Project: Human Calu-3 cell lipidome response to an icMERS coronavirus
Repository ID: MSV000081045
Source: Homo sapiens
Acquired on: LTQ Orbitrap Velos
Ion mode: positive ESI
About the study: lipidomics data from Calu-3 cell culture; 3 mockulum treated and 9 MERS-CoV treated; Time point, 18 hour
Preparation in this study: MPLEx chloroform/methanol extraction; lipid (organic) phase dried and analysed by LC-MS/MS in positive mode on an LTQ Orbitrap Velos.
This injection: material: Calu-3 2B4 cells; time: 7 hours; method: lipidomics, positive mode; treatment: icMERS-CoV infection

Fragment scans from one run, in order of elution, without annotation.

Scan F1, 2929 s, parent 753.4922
95.085 (46), 146.982 (999), 184.074 (580), 185.077 (64), 547.472 (138), 548.476 (182), 569.455 (96), 570.458 (145)

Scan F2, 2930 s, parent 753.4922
183.970 (54), 569.541 (228), 570.536 (204), 693.539 (999), 694.525 (881)

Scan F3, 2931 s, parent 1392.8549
388.097 (163), 536.445 (272), 558.657 (657), 617.388 (739), 662.689 (173), 773.613 (290), 882.692 (479), 891.898 (308), 922.779 (389), 929.371 (222), 1030.638 (205), 1050.131 (384), 1092.136 (185), 1111.635 (225), 1172.878 (227), 1186.809 (166), 1332.907 (229), 1350.012 (157), 1356.335 (306), 1358.774 (409), 1360.811 (367), 1375.396 (999)

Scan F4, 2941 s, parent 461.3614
83.063 (63), 85.061 (485), 99.046 (533), 113.023 (141), 141.056 (939), 148.953 (272), 155.108 (828), 166.970 (51), 289.189 (998), 303.129 (999), 307.202 (588), 321.240 (412), 443.404 (54)

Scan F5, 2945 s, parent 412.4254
156.087 (70), 217.004 (55), 300.335 (276), 301.181 (236), 338.378 (174), 339.305 (45), 340.421 (43), 354.430 (41), 394.380 (999), 395.434 (389)

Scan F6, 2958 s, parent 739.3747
154.975 (44), 184.029 (45), 211.052 (54), 265.223 (133), 303.357 (97), 365.382 (84), 383.433 (77), 401.441 (45), 419.326 (44), 475.339 (135), 598.718 (107), 603.736 (171), 641.584 (116), 720.348 (43), 721.755 (209), 722.444 (999)

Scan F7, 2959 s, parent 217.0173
111.100 (45), 147.087 (86), 155.051 (211), 157.108 (999), 161.007 (49), 173.018 (153), 176.014 (52), 198.136 (84), 199.054 (264)

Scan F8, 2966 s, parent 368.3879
97.123 (71), 109.085 (43), 293.327 (143), 308.381 (50), 313.357 (999), 314.369 (790), 332.401 (47), 350.278 (356), 351.348 (86)

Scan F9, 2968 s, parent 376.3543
99.024 (48), 113.007 (61), 120.999 (63), 251.211 (76), 289.296 (67), 291.980 (58), 293.165 (114), 294.167 (59), 302.198 (55), 305.334 (83), 316.252 (122), 317.108 (77), 318.047 (60), 321.212 (82), 341.172 (55), 357.394 (167), 358.393 (999), 359.286 (233), 360.121 (64)

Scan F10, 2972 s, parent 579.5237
123.086 (94), 135.033 (162), 137.035 (102), 149.114 (98), 151.036 (100), 163.066 (70), 165.085 (82), 221.224 (74), 237.175 (129), 238.188 (145), 239.183 (469), 240.161 (478), 247.185 (231), 248.202 (182), 265.197 (947), 266.198 (999), 267.224 (164), 321.262 (301), 322.259 (325), 323.258 (107), 504.536 (298), 561.520 (151)

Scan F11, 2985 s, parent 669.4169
250.315 (194), 264.284 (66), 265.122 (56), 311.356 (40), 506.665 (93), 507.603 (159), 595.752 (46), 609.500 (51), 610.672 (81), 611.545 (999), 613.585 (44), 633.740 (51), 650.737 (86), 651.640 (513), 652.531 (93)

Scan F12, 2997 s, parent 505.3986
269.322 (44), 389.429 (59), 417.163 (41), 433.423 (62), 445.465 (67), 447.522 (65), 449.432 (57), 459.537 (86), 463.476 (55), 469.491 (91), 486.531 (67), 487.490 (999), 488.445 (356), 496.048 (49), 497.149 (120)

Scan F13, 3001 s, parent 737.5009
183.968 (999), 184.999 (84), 639.479 (304), 679.498 (132), 719.611 (40)

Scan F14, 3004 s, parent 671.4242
104.137 (227), 127.952 (228), 168.890 (240), 202.089 (368), 250.252 (328), 251.256 (427), 283.260 (287), 349.274 (241), 392.900 (276), 456.547 (252), 456.757 (259), 538.276 (259), 551.997 (275), 614.535 (999), 653.534 (259)

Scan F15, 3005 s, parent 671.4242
251.979 (64), 371.419 (88), 457.446 (64), 477.221 (69), 490.721 (139), 491.527 (108), 499.525 (66), 509.482 (70), 524.635 (118), 559.400 (95), 573.309 (70), 583.621 (82), 611.495 (90), 612.692 (449), 613.682 (734), 614.655 (414), 615.628 (172), 634.821 (100), 635.661 (169), 652.731 (250), 653.754 (999), 654.650 (283)

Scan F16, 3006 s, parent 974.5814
317.265 (85), 354.402 (76), 506.550 (105), 527.189 (85), 528.527 (104), 590.654 (109), 621.453 (82), 627.741 (999), 689.293 (104), 708.651 (86), 780.763 (320), 791.779 (88), 805.121 (82), 813.871 (99), 879.907 (79), 902.855 (83), 916.436 (98), 917.597 (84), 930.795 (102), 956.291 (318), 957.050 (204), 957.767 (162)

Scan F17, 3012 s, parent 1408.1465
703.769 (879), 704.696 (999), 705.667 (259), 718.729 (40), 886.808 (537), 887.758 (718), 888.718 (214)

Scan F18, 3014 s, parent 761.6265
184.005 (999), 185.048 (173), 576.528 (201), 702.513 (54), 703.628 (80), 743.689 (56)

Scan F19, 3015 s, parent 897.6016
371.381 (41), 461.736 (42), 559.073 (96), 637.687 (193), 703.730 (999), 704.963 (44), 712.848 (163), 714.618 (55), 767.524 (51), 784.515 (49), 788.655 (42), 798.936 (48), 799.751 (46), 811.523 (45), 879.867 (231)

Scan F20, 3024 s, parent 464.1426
95.085 (62), 147.066 (76), 149.045 (242), 151.042 (82), 167.066 (43), 225.060 (64), 341.019 (165), 342.018 (132), 343.016 (999), 352.225 (40), 359.031 (187), 360.029 (162), 361.026 (844), 431.088 (377)

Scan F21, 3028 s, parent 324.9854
95.030 (87), 123.161 (66), 137.119 (122), 139.183 (41), 163.149 (40), 212.154 (51), 251.286 (50), 264.235 (52), 267.068 (136), 271.266 (133), 279.194 (105), 283.338 (65), 289.345 (116), 306.318 (224), 307.269 (999), 308.264 (117)

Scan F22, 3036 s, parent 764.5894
184.004 (70), 577.630 (84), 578.667 (111), 579.629 (600), 623.593 (313), 706.638 (999)

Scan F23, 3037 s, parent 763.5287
184.074 (999), 185.077 (177), 577.518 (80), 578.523 (832), 665.457 (247)

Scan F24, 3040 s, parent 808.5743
183.974 (999), 184.963 (248), 185.957 (65), 726.681 (121), 749.527 (67)

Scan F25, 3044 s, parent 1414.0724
706.737 (883), 707.611 (999), 708.560 (210), 720.672 (126), 721.653 (137), 889.669 (44), 890.695 (67)

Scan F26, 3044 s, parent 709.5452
184.074 (999), 185.077 (331), 186.078 (230)

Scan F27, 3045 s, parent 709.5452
183.989 (999), 184.992 (345), 185.994 (162)

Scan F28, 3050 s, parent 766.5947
146.982 (363), 184.073 (999), 185.077 (94), 561.488 (179), 583.471 (533), 625.514 (77), 668.459 (91), 707.463 (261)

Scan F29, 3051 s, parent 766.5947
184.039 (100), 583.574 (216), 625.619 (238), 668.552 (68), 707.592 (999), 708.657 (791)

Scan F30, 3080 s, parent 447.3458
85.061 (290), 99.037 (246), 141.028 (914), 148.945 (136), 289.079 (999), 307.140 (452)

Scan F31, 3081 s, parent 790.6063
184.036 (251), 603.679 (84), 604.656 (157), 605.673 (786), 649.638 (170), 692.623 (48), 732.041 (57), 732.687 (999)

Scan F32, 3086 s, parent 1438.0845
706.657 (898), 720.649 (123), 732.671 (999), 733.646 (50), 746.681 (137), 889.702 (53), 915.744 (61), 1379.125 (56)

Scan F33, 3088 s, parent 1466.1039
732.746 (638), 733.695 (999), 734.651 (537), 746.699 (80), 747.680 (140), 748.668 (74), 916.704 (52), 1407.118 (48)

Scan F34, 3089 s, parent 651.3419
277.283 (118), 295.269 (999), 322.042 (559), 341.339 (108), 371.112 (42), 633.677 (198), 634.408 (620)

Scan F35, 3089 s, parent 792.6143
146.982 (57), 184.074 (999), 185.077 (108), 186.078 (41), 609.485 (101), 651.526 (48), 733.479 (52)

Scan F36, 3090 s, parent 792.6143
184.018 (369), 184.969 (44), 401.327 (53), 605.699 (70), 606.760 (51), 607.774 (162), 609.620 (125), 651.626 (385), 732.920 (62), 733.627 (717), 734.674 (999), 774.780 (93)

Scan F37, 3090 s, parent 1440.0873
706.618 (879), 707.588 (949), 708.576 (171), 720.616 (118), 721.622 (151), 732.648 (897), 733.608 (999), 734.594 (215), 746.638 (132), 747.647 (155), 889.635 (44), 890.689 (62), 915.637 (45), 916.666 (67), 1380.062 (70)

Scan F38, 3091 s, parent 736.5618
184.074 (999), 185.077 (424), 186.078 (462), 187.081 (100)

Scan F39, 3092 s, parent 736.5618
183.991 (999), 184.980 (478), 185.969 (504), 187.038 (114), 677.531 (46)

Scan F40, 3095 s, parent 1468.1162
98.984 (44), 125.000 (118), 184.074 (999), 185.077 (227), 186.078 (115)

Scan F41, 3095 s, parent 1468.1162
732.592 (260), 733.633 (731), 734.625 (999), 735.597 (674), 736.617 (249), 747.620 (90), 748.640 (146), 749.699 (92), 750.679 (41), 917.672 (58), 918.691 (59), 1409.031 (65)

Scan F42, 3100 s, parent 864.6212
540.582 (163), 653.602 (450), 679.668 (419), 702.754 (42), 733.804 (87), 806.681 (999), 846.761 (100)

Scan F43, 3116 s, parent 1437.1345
705.089 (52), 705.727 (589), 732.660 (999), 746.688 (82), 915.073 (49), 915.709 (862)

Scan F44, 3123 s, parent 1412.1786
705.759 (849), 706.710 (999), 707.684 (242), 888.191 (41), 888.854 (314), 889.786 (590), 890.760 (193)

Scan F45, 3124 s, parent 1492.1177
732.659 (700), 733.647 (917), 734.662 (448), 746.664 (101), 747.720 (128), 748.687 (68), 758.682 (590), 759.695 (999), 760.663 (616), 772.657 (80), 773.696 (140), 774.706 (82), 916.740 (48), 942.782 (52), 943.759 (45), 1433.166 (117)

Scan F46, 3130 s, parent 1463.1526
705.678 (497), 758.670 (999), 772.690 (80), 941.719 (788)

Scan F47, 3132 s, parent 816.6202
183.971 (171), 629.592 (129), 630.639 (194), 631.615 (999), 633.668 (58), 718.624 (99), 757.491 (260), 758.589 (149)

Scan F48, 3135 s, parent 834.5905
184.001 (999), 185.009 (223), 186.004 (67), 649.632 (149), 747.594 (63)

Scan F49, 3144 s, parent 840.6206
629.746 (59), 653.719 (141), 654.689 (194), 655.707 (999), 782.739 (512)

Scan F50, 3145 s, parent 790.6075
184.025 (715), 524.471 (97), 591.644 (311), 603.646 (68), 604.662 (131), 605.666 (744), 649.691 (204), 692.606 (95), 730.544 (89), 731.732 (57), 732.663 (999)

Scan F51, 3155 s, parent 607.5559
135.059 (112), 137.085 (78), 149.097 (73), 150.096 (46), 151.080 (88), 153.080 (46), 163.124 (54), 165.116 (72), 247.279 (212), 248.245 (200), 249.246 (90), 265.272 (999), 266.254 (875), 267.259 (420), 268.277 (314), 321.308 (163), 322.308 (202), 323.357 (54), 324.307 (44), 532.652 (266), 533.646 (58), 550.638 (49)

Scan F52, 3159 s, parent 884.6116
310.087 (76), 476.404 (55), 478.437 (147), 502.396 (363), 503.333 (126), 504.515 (140), 575.657 (56), 602.398 (64), 604.349 (54), 627.555 (63), 628.410 (245), 629.478 (52), 630.478 (60), 824.536 (999), 825.500 (189), 866.850 (87)

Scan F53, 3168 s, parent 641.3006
249.211 (62), 267.226 (999), 340.008 (446), 624.197 (973)

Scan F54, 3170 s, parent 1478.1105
720.618 (883), 734.645 (124), 758.626 (999), 772.665 (142), 903.678 (53), 941.605 (53), 1419.180 (45)

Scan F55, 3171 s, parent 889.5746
95.085 (44), 203.053 (51), 265.009 (61), 283.019 (999), 284.023 (275), 285.024 (163), 607.558 (94)

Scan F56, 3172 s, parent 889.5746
282.960 (999), 283.934 (360), 284.949 (235), 605.521 (101), 606.609 (179), 607.594 (423), 627.563 (111), 628.574 (126), 629.569 (651), 647.678 (51), 758.605 (54), 830.617 (44)

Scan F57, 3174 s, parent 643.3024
267.276 (641), 268.300 (216), 269.296 (296), 340.088 (142), 341.104 (120), 342.044 (199), 624.852 (110), 626.331 (999)

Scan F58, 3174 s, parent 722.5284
184.043 (821), 185.030 (191), 359.321 (334), 362.323 (79), 364.318 (999), 597.613 (72), 598.617 (58), 704.619 (152)

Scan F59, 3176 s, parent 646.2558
159.072 (51), 203.244 (65), 251.314 (89), 268.225 (182), 270.306 (124), 280.229 (56), 342.360 (96), 343.034 (104), 359.446 (100), 361.392 (73), 450.420 (54), 476.534 (95), 554.525 (54), 570.657 (79), 572.683 (87), 584.755 (80), 585.783 (105), 588.568 (111), 603.705 (89), 627.721 (322), 628.790 (999), 629.713 (240)

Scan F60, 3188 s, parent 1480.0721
720.654 (779), 721.673 (999), 722.681 (481), 734.053 (43), 734.740 (72), 735.719 (157), 736.696 (56), 747.714 (52), 758.649 (493), 759.671 (898), 760.699 (801), 772.884 (112), 773.679 (121), 774.755 (97), 790.621 (74), 904.707 (56), 942.842 (59), 943.979 (61), 1421.260 (85)
